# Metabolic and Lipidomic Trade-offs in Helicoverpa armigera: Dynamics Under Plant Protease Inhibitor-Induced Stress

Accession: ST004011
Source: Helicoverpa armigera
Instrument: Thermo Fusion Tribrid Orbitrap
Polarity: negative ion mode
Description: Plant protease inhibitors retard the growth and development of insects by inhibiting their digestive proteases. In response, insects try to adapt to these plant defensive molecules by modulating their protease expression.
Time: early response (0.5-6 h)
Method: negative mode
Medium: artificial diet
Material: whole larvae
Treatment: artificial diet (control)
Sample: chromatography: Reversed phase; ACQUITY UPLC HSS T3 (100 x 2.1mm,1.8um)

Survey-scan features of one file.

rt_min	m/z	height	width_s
5.93	779.3938	1.3e4	36
5.93	264.9342	1.1e4	81
5.93	388.1174	9.8e3	26
5.93	786.4927	8.7e3	57
5.96	485.0683	6.9e4	12
5.96	613.3145	3.9e4	21
5.96	557.1079	3.6e4	12
5.96	532.3017	2.9e4	16
5.96	458.8884	2.6e4	135
5.96	430.9279	2.1e4	196
5.96	668.2765	2.0e4	11
5.96	600.2893	1.7e4	16
5.96	282.8554	1.7e4	221
5.96	526.8660	1.6e4	58
5.96	483.1948	1.5e4	26
5.96	691.3311	1.5e4	14
5.96	615.3109	1.4e4	14
5.96	736.2642	1.1e4	16
5.96	724.4619	1.0e4	18
5.96	763.3988	9.6e3	38
5.96	804.2517	9.3e3	12
5.96	221.1544	9.0e3	34
5.99	354.3010	2.7e4	14
5.99	627.4238	1.9e4	51
5.99	535.3555	1.8e4	14
5.99	640.3337	1.5e4	16
5.99	489.3039	1.3e4	14
5.99	594.8536	9.4e3	55
5.99	364.2102	8.6e3	21
5.99	695.4300	8.6e3	18
6.02	702.5143	1.5e4	24
6.02	705.4580	1.4e4	23
6.02	790.5246	1.1e4	40
6.02	921.3916	8.9e3	18
6.02	415.2075	8.7e3	18
6.05	615.3898	4.2e4	17
6.08	919.4737	2.6e4	38
6.08	534.3172	1.2e4	8
6.08	511.3459	1.1e4	15
6.11	519.3112	1.6e4	15
6.11	747.4240	1.1e4	14
6.11	607.4472	1.0e4	36
6.11	380.8720	8.9e3	77
6.14	757.4527	3.5e4	12
6.14	490.3298	2.1e4	17
6.14	695.4119	1.2e4	52
6.14	711.4475	1.2e4	10
6.14	494.3250	1.1e4	15
6.16	380.1661	1.7e4	27
6.16	532.8655	1.4e4	169
6.16	390.8803	1.1e4	56
6.16	367.2637	8.8e3	22
6.16	463.8955	8.7e3	54
6.19	402.3009	3.0e4	15
6.19	408.1604	2.3e4	40
6.21	701.5109	2.9e4	24
6.21	719.5212	2.2e4	17
6.27	577.3173	1.6e4	21
6.27	412.7101	8.4e3	79
6.30	536.8838	5.2e4	209
6.30	477.3040	4.6e4	26
6.30	637.4320	1.4e4	12
6.30	369.3005	1.3e4	14
6.30	496.9487	1.3e4	52
6.30	569.3844	1.1e4	19
6.30	808.8331	1.0e4	43
6.30	564.9361	1.0e4	50
6.30	889.5104	9.5e3	14
6.30	823.4672	9.2e3	20
6.30	727.4553	9.0e3	31
6.30	529.8683	8.6e3	104
6.33	380.3166	3.0e4	12
6.33	401.9250	2.6e4	105
6.33	565.3741	2.4e4	16
6.33	599.3950	1.8e4	12
6.33	575.8628	9.9e3	70
6.36	521.9132	3.6e4	170
6.36	458.8683	1.8e4	79
6.36	485.3479	1.5e4	14
6.36	574.8482	1.2e4	54
6.36	360.9738	1.2e4	66
6.36	393.8934	1.2e4	179
6.36	555.3452	1.0e4	21
6.39	594.8426	1.9e4	54
6.39	643.2644	1.2e4	14
6.42	551.3288	5.3e4	14
6.42	238.9314	4.5e4	209
6.42	675.3348	3.6e4	12
6.42	507.8753	1.6e4	146
6.42	265.9504	1.3e4	88
6.42	515.3518	1.3e4	14
6.42	428.9611	1.2e4	52
6.42	459.8837	1.1e4	68
6.42	712.8387	9.4e3	38
6.42	663.8462	8.8e3	40
6.45	604.8713	4.4e4	209
6.45	635.4163	3.7e4	16
6.45	504.8640	3.7e4	70
6.45	240.9285	1.8e4	146
6.45	567.2608	1.6e4	14
